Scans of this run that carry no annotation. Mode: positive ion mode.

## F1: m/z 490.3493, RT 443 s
<peaks>
283.2628  999
284.2679  286
488.3010  165
133.0862  136
171.1401  126
177.1128  67
89.0614  62
221.1453  56
488.7974  47
188.1039  45
95.0845  43
</peaks>

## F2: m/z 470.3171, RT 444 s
<peaks>
283.2620  999
284.2651  173
470.3196  131
239.2358  103
133.0858  94
210.1132  61
177.1129  57
89.0578  49
285.2670  44
240.2416  40
</peaks>

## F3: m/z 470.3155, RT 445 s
<peaks>
283.2627  999
284.2649  126
133.0868  101
470.3129  99
89.0578  88
210.1158  67
333.1911  47
</peaks>

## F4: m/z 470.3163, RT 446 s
<peaks>
283.2632  999
284.2654  179
89.0600  129
239.2362  75
133.0852  45
166.0890  44
</peaks>

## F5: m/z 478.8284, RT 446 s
<peaks>
283.2632  999
255.2332  216
89.0598  157
284.2675  147
133.0875  120
177.1124  94
239.2411  54
</peaks>

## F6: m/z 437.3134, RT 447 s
<peaks>
283.2628  999
133.0845  371
284.2671  205
89.0606  170
221.1440  76
109.1009  70
177.1106  61
175.1024  59
178.1161  41
</peaks>

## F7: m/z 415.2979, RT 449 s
<peaks>
283.2642  999
89.0590  208
284.2675  167
133.0828  164
413.2617  128
355.2820  117
119.0840  114
177.1129  110
239.2413  105
412.7580  101
155.1022  81
86.1028  76
413.3284  67
96.0883  61
</peaks>

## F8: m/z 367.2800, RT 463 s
<peaks>
367.2816  999
365.2852  132
303.3070  96
206.1903  71
155.1453  58
365.3454  47
159.1129  45
317.2270  42
304.1050  38
</peaks>

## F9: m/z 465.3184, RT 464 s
<peaks>
465.3252  999
405.3094  184
207.2089  131
134.0911  104
253.7145  104
297.2813  104
208.0620  101
406.3039  98
131.0729  89
227.2001  86
283.2534  83
268.0023  80
326.3013  77
254.9437  74
</peaks>

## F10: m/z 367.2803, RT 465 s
<peaks>
367.2808  999
286.2695  66
250.0437  49
165.0013  47
355.0677  47
177.1633  41
324.3694  39
256.9002  37
138.0861  35
177.0354  35
327.2456  35
199.1684  33
</peaks>

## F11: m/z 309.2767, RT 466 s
<peaks>
309.2806  999
270.2830  92
107.0843  78
87.0465  76
99.0803  76
105.0678  76
277.2294  73
280.1114  63
107.0713  60
168.8679  60
186.8755  60
307.1847  60
218.8671  58
135.1167  55
</peaks>

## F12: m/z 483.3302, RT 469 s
<peaks>
481.3499  999
483.3334  130
</peaks>

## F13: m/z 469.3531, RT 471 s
<peaks>
469.3513  999
283.2622  193
466.3165  122
95.0846  110
467.3825  110
326.3014  107
93.0674  104
203.1335  101
137.1361  98
289.1529  98
289.2386  98
125.1345  95
183.1340  89
291.2861  86
</peaks>

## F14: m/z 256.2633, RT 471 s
<peaks>
256.2609  999
81.0709  37
</peaks>

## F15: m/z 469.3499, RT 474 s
<peaks>
469.3509  999
171.1356  153
466.3218  100
291.3115  89
380.1946  85
406.2909  83
179.0299  79
301.1275  72
407.2873  64
230.0019  60
123.1108  57
235.9839  57
348.3311  57
121.1007  55
</peaks>

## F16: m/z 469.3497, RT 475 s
<peaks>
469.3508  999
171.1371  143
289.2882  141
227.1996  125
311.2932  92
467.3242  69
123.1146  65
466.3160  64
452.3488  53
155.1001  49
81.0775  45
152.1457  45
133.0823  43
289.9497  43
</peaks>

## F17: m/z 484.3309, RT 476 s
<peaks>
311.2955  999
312.2977  364
481.3451  168
311.2514  147
227.1945  117
144.0776  103
133.0838  99
268.2678  77
177.1116  76
228.2132  69
99.1143  63
267.2745  62
313.2924  53
155.1085  49
</peaks>

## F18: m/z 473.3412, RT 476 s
<peaks>
311.2967  999
133.0854  204
470.3560  152
89.0605  143
471.3206  141
177.1109  126
312.2978  125
171.1377  120
199.1694  116
227.2028  109
283.2606  97
87.0467  74
131.0674  56
313.2824  56
</peaks>

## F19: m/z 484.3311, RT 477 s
<peaks>
311.2940  999
312.2975  195
89.0583  105
133.0854  80
227.2044  67
313.3046  63
177.1123  58
267.2643  52
482.3575  45
481.3506  44
</peaks>

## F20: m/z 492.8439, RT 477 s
<peaks>
311.2953  999
312.2963  194
89.0597  140
133.0851  117
297.2786  63
177.1104  59
87.0450  57
</peaks>

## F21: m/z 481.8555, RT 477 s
<peaks>
311.2944  999
312.2989  172
89.0595  105
480.2960  82
133.0841  78
97.0996  51
81.0709  49
177.1119  43
103.0369  41
</peaks>

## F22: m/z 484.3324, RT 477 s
<peaks>
311.2949  999
312.2979  268
133.0875  88
89.0601  80
267.2689  66
188.1042  62
144.0791  56
481.3516  54
</peaks>

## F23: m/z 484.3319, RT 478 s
<peaks>
311.2941  999
312.2973  270
267.2663  121
133.0853  88
89.0622  67
173.1520  49
482.3525  41
</peaks>

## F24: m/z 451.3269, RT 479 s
<peaks>
311.2936  999
133.0883  146
177.1152  107
171.1376  75
312.2927  74
109.0990  67
89.0597  64
98.9845  61
402.3414  55
448.7851  53
90.0628  52
311.1155  50
95.0850  41
</peaks>

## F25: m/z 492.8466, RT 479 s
<peaks>
311.2934  999
89.0600  218
312.2977  218
133.0852  169
177.1192  70
297.2805  68
175.0968  53
</peaks>

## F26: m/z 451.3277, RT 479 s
<peaks>
311.2943  999
133.0838  258
312.2926  188
89.0599  171
177.1128  92
171.1366  83
227.2006  66
267.2689  63
221.1355  48
95.0854  47
</peaks>

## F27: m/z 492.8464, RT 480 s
<peaks>
311.2938  999
133.0849  178
312.2940  174
177.1115  150
89.0577  135
297.2794  78
102.0671  61
175.0978  47
177.0908  43
87.0428  41
311.2391  41
</peaks>

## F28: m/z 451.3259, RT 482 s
<peaks>
311.2961  999
133.0872  317
312.2952  280
171.1345  208
89.0590  188
177.1135  188
98.9805  133
427.2787  85
213.1651  82
91.0765  78
195.1260  78
316.8749  78
329.3270  75
125.1294  72
</peaks>

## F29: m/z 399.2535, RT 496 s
<peaks>
399.2505  999
299.1593  954
199.0734  603
101.0994  260
300.1733  177
397.3197  125
134.1093  118
167.1058  114
123.0803  101
273.1470  90
297.2693  76
98.9697  73
318.2858  73
328.1931  69
</peaks>

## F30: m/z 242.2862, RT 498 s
<peaks>
242.2847  999
85.1016  124
113.1295  28
121.0972  26
191.0001  26
</peaks>

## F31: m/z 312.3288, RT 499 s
<peaks>
312.3244  999
270.2828  91
97.1036  38
142.0788  35
135.1138  32
247.9235  31
251.1225  31
196.0878  26
145.1007  25
268.2965  25
310.2976  25
205.1581  23
</peaks>

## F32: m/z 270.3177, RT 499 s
<peaks>
270.3170  999
193.9841  70
143.1080  56
141.0916  54
83.0859  50
254.2510  50
236.2067  47
229.1004  45
218.1967  38
</peaks>

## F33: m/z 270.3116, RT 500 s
<peaks>
270.3122  999
151.1476  93
183.0241  93
226.2558  90
97.0660  68
148.0841  60
121.0983  55
167.1086  52
</peaks>

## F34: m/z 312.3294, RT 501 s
<peaks>
312.3272  999
270.2804  134
159.1151  89
191.1790  89
151.1147  83
148.0848  81
277.1738  75
143.0852  72
310.0965  66
310.3021  60
295.2709  57
</peaks>

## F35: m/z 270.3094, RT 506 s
<peaks>
83.0856  999
85.1007  707
215.0471  585
</peaks>

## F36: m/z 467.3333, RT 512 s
<peaks>
467.3310  999
407.2523  92
239.1558  84
465.2388  81
219.1211  70
242.2431  68
117.0908  62
184.9571  57
421.3666  55
246.8405  53
288.0613  53
177.1162  51
465.4093  51
451.2979  48
</peaks>

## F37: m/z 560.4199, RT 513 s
<peaks>
557.4400  999
558.4424  440
117.0897  194
175.1355  130
233.1760  125
291.2147  99
115.1135  79
311.2942  69
115.0720  61
99.0801  57
215.1276  51
339.3178  51
312.3021  49
173.1567  47
</peaks>

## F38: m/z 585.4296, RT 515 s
<peaks>
585.4345  999
227.2034  260
582.3912  138
583.4209  123
582.8929  78
199.1320  63
81.0688  49
311.2947  34
133.0816  31
345.3438  31
583.9009  29
115.1125  27
87.0469  26
233.1741  26
</peaks>

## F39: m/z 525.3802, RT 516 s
<peaks>
525.3765  999
522.6031  237
523.5994  85
387.8113  75
127.1168  73
199.1659  71
267.1496  67
390.2665  65
227.2102  63
125.1361  59
205.1366  57
219.2158  57
349.1841  57
448.3118  55
</peaks>

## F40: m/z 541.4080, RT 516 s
<peaks>
541.4074  999
199.1329  127
283.2644  121
539.3839  87
283.2903  81
539.4378  69
538.5396  65
282.2990  55
175.1343  48
205.1520  45
419.3949  43
538.6273  42
515.7944  41
118.0885  38
</peaks>

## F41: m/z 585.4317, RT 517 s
<peaks>
585.4363  999
227.2004  792
228.2032  238
311.2957  165
582.4083  123
95.0871  112
465.4139  86
582.9149  86
137.1277  81
133.0846  78
558.0048  74
117.0535  71
97.0921  68
465.4615  59
</peaks>

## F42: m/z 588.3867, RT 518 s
<peaks>
227.2000  999
588.3864  523
585.4316  284
586.4216  211
585.9090  149
228.2007  117
87.0406  88
89.0572  79
311.2951  72
255.2330  71
177.1139  66
173.1550  58
171.1426  47
199.1665  47
</peaks>

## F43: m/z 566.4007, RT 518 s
<peaks>
227.2010  999
311.2969  174
228.2049  142
310.3089  113
117.0892  106
89.0584  105
563.8947  100
282.2809  93
99.0786  86
183.1697  71
199.1675  70
309.2759  61
177.1099  49
312.2906  48
</peaks>

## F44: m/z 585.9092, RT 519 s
<peaks>
227.2015  999
228.2033  119
585.9124  110
283.2657  73
175.1343  58
583.4189  55
133.0860  53
89.0586  46
215.1267  44
255.2303  43
</peaks>

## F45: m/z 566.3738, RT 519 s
<peaks>
227.1998  999
566.3737  937
311.2938  225
282.2792  221
310.3114  204
228.2028  110
133.0844  95
117.0514  74
109.1003  65
175.1310  65
199.1689  64
341.2038  61
420.7593  51
544.9405  50
</peaks>

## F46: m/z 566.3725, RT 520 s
<peaks>
227.2007  999
566.3734  795
282.2797  168
228.2015  131
175.1340  75
564.3807  73
117.0540  65
310.3142  64
133.0840  57
563.8911  57
199.1631  55
177.1087  54
183.1713  53
564.6086  53
</peaks>

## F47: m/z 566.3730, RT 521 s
<peaks>
566.3743  999
227.2002  679
282.2781  253
311.2940  124
255.2270  104
310.3105  87
283.2623  81
327.3405  78
228.2008  76
563.8955  72
299.3089  70
283.2834  69
117.0895  62
177.1154  37
</peaks>

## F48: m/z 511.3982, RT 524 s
<peaks>
511.4001  999
227.2004  208
256.2610  117
228.2034  55
257.2774  44
406.1346  40
415.7493  38
283.2734  34
347.1550  34
280.1873  32
327.2054  31
391.3608  29
122.1033  28
240.9420  28
</peaks>

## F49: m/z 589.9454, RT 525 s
<peaks>
227.2005  999
199.1684  790
117.0907  359
255.2312  283
171.1370  220
228.2057  161
173.1524  154
233.1740  127
115.1119  118
175.1293  117
99.0803  70
86.0583  64
311.2928  62
339.3141  61
</peaks>

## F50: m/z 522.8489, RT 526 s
<peaks>
227.2013  999
89.0574  381
522.8551  367
183.1684  306
96.0905  285
346.3733  265
85.1049  251
228.2057  238
122.1066  224
185.9840  224
165.1677  211
284.2674  190
194.1179  183
338.2111  183
</peaks>

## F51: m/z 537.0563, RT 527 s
<peaks>
282.2804  999
87.0424  353
175.1325  260
283.2751  254
117.0921  240
299.3102  225
487.8059  146
204.1533  140
186.1280  126
228.2059  120
311.2857  108
177.0919  102
364.1730  102
255.1499  93
</peaks>

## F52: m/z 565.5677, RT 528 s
<peaks>
565.5707  999
282.2814  680
310.3157  492
283.2789  223
563.3510  223
311.3032  166
562.3998  151
327.3276  134
117.0908  119
227.2006  101
137.1084  77
171.1300  74
133.0890  72
111.1187  69
</peaks>

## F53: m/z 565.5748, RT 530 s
<peaks>
282.2796  999
565.5712  829
310.3080  403
327.3394  299
227.1966  168
283.2806  144
204.1509  134
311.2982  134
281.2946  121
300.3153  116
299.3013  110
563.3726  110
563.3221  101
277.2478  93
</peaks>

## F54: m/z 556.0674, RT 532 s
<peaks>
553.4084  999
554.4093  449
227.2011  168
81.0334  116
175.1349  99
117.0908  98
215.1470  83
487.3139  70
355.1977  69
124.0888  62
133.0829  60
262.1817  58
553.9826  57
552.0420  49
</peaks>

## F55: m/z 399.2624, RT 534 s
<peaks>
299.1607  999
199.0708  937
143.0100  222
300.1718  193
83.0834  142
200.0751  139
243.1134  131
147.0384  102
359.0618  95
137.0558  84
138.0913  73
271.1635  69
135.1147  66
302.2437  66
</peaks>

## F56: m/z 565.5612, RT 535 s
<peaks>
565.5659  999
310.3099  638
282.2790  440
283.2791  141
281.2957  112
299.3070  111
311.3080  96
117.0884  79
327.3363  69
563.3746  66
309.3309  57
133.0882  44
227.1982  40
446.3950  39
</peaks>

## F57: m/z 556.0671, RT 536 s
<peaks>
117.0900  999
124.0876  893
215.1437  380
554.4196  380
233.1743  338
81.0307  270
227.2000  233
244.1740  211
115.0755  196
263.1459  196
291.2257  196
120.0540  190
327.3037  190
349.2484  185
</peaks>

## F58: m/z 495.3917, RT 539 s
<peaks>
98.9843  999
435.3641  575
267.1732  241
457.3350  161
493.4437  147
87.0415  113
493.4148  105
436.3721  96
109.1042  91
99.0826  88
260.0332  85
458.3420  85
492.5598  85
224.0354  82
</peaks>

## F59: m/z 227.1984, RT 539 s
<peaks>
227.2004  999
103.0957  83
85.1006  72
95.0881  69
123.0829  65
84.0793  42
137.0920  39
</peaks>

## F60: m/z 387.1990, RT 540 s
<peaks>
387.2000  999
339.3621  106
385.3275  99
135.1141  86
385.2660  86
193.0629  83
341.1620  83
147.1135  76
341.1928  69
321.1169  56
227.1932  53
</peaks>

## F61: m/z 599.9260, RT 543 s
<peaks>
255.2345  999
227.1982  825
233.1745  457
306.2373  288
89.0611  245
597.4611  231
117.0909  221
228.2047  207
213.1490  203
294.1908  184
597.4116  184
159.1397  179
87.0421  174
175.0926  170
</peaks>

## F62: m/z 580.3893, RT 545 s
<peaks>
580.3870  999
227.2046  303
255.2278  303
117.0904  280
341.3200  233
87.0445  213
175.1318  184
273.1852  172
299.3054  172
115.0747  163
371.2451  128
578.6650  128
257.1361  125
183.2200  117
</peaks>

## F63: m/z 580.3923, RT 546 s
<peaks>
255.2332  999
227.1969  595
577.3890  381
577.9224  381
117.0897  352
563.5463  341
280.2683  323
331.2179  300
145.0519  277
301.6963  266
115.0729  260
133.0858  248
200.1225  214
242.2923  214
</peaks>

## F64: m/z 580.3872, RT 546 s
<peaks>
580.3880  999
227.2038  231
255.2303  209
324.2928  156
578.4204  136
175.1368  122
256.2304  114
233.1759  102
331.2361  97
577.9169  97
199.1684  91
117.0922  79
215.1438  77
186.1268  71
</peaks>

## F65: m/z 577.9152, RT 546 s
<peaks>
255.2336  999
117.0909  939
81.0301  711
575.4069  711
227.2001  697
244.1669  637
228.2049  530
576.3914  523
296.2580  402
577.9220  402
97.1006  389
256.2340  389
157.0986  382
175.1358  369
</peaks>

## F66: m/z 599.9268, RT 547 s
<peaks>
255.2340  999
599.9269  586
89.0586  562
227.2047  502
159.1073  305
215.1446  305
87.0423  299
199.1694  299
229.0044  275
204.1575  257
334.1463  239
597.4431  227
139.1517  221
380.2313  215
</peaks>

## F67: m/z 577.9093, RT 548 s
<peaks>
227.2001  999
186.1266  782
175.1340  759
255.2362  709
99.0779  497
575.3818  479
575.4080  460
215.1424  322
157.1209  299
117.0921  290
101.0937  276
282.2762  262
577.9084  249
233.1706  244
</peaks>

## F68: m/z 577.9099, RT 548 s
<peaks>
117.0907  999
227.2001  817
577.9073  738
186.1265  691
175.1306  541
575.3782  509
576.3937  476
255.2314  462
233.1747  369
575.4155  364
99.0769  257
199.1674  247
81.0307  233
173.1140  215
</peaks>

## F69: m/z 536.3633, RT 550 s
<peaks>
282.2807  999
299.3067  460
283.2760  363
198.9082  339
227.2028  254
256.2330  197
281.2919  170
533.3469  136
310.3089  124
355.0753  112
285.0054  103
87.0434  91
175.1341  82
254.2580  82
</peaks>

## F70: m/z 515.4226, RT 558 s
<peaks>
227.2009  999
283.2640  227
311.2897  170
513.5016  163
98.9830  148
512.5141  140
513.3719  140
160.9164  129
185.1055  125
291.8273  125
499.5746  106
275.2761  102
287.8656  95
228.1990  91
</peaks>

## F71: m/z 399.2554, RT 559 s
<peaks>
299.1620  999
199.0728  739
101.0943  216
98.9878  128
215.8541  114
199.0357  55
342.7033  50
368.9807  49
296.3059  48
300.1658  46
125.0044  44
255.1426  44
359.0016  44
397.3363  43
</peaks>

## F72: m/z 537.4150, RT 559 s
<peaks>
282.2784  999
537.4142  985
281.2986  294
198.9080  233
299.3042  214
101.0682  135
134.0875  99
285.1929  91
534.5580  91
421.2392  85
363.1120  82
535.3309  82
117.0861  77
254.2409  77
</peaks>

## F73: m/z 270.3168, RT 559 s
<peaks>
270.3175  999
85.1018  68
86.0826  68
</peaks>

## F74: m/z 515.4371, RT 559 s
<peaks>
227.2014  999
283.2635  553
512.5190  465
513.5009  408
256.2660  358
257.2644  333
367.3617  276
513.3145  270
117.0931  258
119.0882  232
512.3888  232
199.1713  220
90.0590  207
259.2033  201
</peaks>

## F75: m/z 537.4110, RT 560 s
<peaks>
282.2812  999
537.4127  779
87.0449  239
300.3094  136
198.9078  109
281.2896  105
283.2644  103
260.1360  89
299.3040  89
181.1263  84
360.3484  71
285.0045  70
157.1022  68
256.2654  68
</peaks>

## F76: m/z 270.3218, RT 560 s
<peaks>
85.0973  999
254.2386  576
186.0931  440
</peaks>

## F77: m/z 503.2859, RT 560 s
<peaks>
503.2842  999
190.8972  136
289.3163  103
447.2799  94
311.3027  79
369.2165  79
461.0836  79
501.2861  79
500.2554  76
399.2447  64
458.2388  64
341.1864  61
366.9145  58
501.3311  48
</peaks>

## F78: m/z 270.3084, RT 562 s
<peaks>
85.1013  999
83.0816  716
133.0982  564
165.1712  543
160.9942  434
251.2482  369
</peaks>

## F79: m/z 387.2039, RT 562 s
<peaks>
341.1958  999
339.3383  674
385.3511  628
211.2053  453
299.0601  372
193.1321  348
220.1248  348
347.2514  314
331.2461  302
226.0376  279
213.2248  232
385.2631  186
</peaks>

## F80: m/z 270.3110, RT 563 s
<peaks>
270.3137  999
83.0863  107
107.0608  91
135.0554  82
85.1017  71
156.1663  66
</peaks>

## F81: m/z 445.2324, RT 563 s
<peaks>
443.3380  999
399.2281  326
427.3572  205
85.1033  195
327.0988  163
355.2039  163
204.1538  158
224.0589  152
299.1574  131
389.1229  116
429.4272  116
223.0663  110
402.2617  110
203.1096  105
</peaks>

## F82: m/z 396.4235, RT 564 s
<peaks>
396.4198  999
299.1600  157
199.0771  141
228.2302  101
200.1393  56
125.0002  51
377.3381  47
83.0865  45
342.1462  45
377.3130  45
369.9387  44
305.0841  38
394.3983  37
286.1927  33
</peaks>

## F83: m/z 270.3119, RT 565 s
<peaks>
135.0758  999
97.1030  899
159.0762  866
</peaks>

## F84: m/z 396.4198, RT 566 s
<peaks>
396.4232  999
299.1590  220
239.1434  77
354.1247  73
83.0478  66
143.0130  64
118.0593  61
394.2100  59
177.1199  57
199.0664  57
377.3313  54
348.0226  50
356.2846  48
221.1416  45
</peaks>

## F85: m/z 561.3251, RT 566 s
<peaks>
282.2794  999
310.3110  984
561.3272  503
559.3800  384
309.3251  213
327.3329  205
124.0867  194
299.3087  132
281.2964  127
125.0879  96
311.3178  78
559.5140  63
558.3767  52
515.3320  48
</peaks>

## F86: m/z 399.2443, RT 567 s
<peaks>
299.1607  999
399.2452  659
199.0729  574
101.0956  227
397.4238  210
300.1656  108
396.4142  64
119.1076  46
201.0794  45
164.9610  42
356.9964  41
</peaks>

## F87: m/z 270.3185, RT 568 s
<peaks>
270.3145  999
87.0436  52
165.1230  45
167.1385  45
190.0081  45
194.0845  45
241.0763  39
230.1466  37
</peaks>

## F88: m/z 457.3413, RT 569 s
<peaks>
457.3378  999
321.3279  94
433.4012  89
155.0177  73
411.2614  71
171.0103  52
413.2492  52
455.2915  52
141.0275  47
</peaks>

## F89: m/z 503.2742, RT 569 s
<peaks>
501.3290  999
501.2926  815
457.2781  632
501.2546  583
133.0439  483
153.0509  449
485.3786  433
459.0234  416
258.1024  399
297.2703  399
279.2973  383
500.1717  366
501.5242  350
311.2854  300
</peaks>

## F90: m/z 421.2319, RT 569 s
<peaks>
421.2356  999
321.1270  109
87.0410  96
320.6865  93
140.0112  87
349.8336  87
361.3246  87
195.1268  84
318.1254  84
98.9848  78
89.0572  62
151.1457  62
419.1550  62
221.0509  59
</peaks>

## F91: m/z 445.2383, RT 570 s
<peaks>
445.2377  999
443.3313  305
443.2968  159
385.3427  85
400.2618  71
163.1558  59
133.0993  52
383.7234  52
429.0139  47
399.2051  45
403.3460  38
429.0902  38
</peaks>

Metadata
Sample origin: Homo sapiens
MS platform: maXis
Study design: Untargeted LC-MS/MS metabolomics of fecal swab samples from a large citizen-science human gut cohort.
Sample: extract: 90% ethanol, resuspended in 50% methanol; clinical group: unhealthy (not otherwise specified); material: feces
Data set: AmericanGut3K dataset
MassIVE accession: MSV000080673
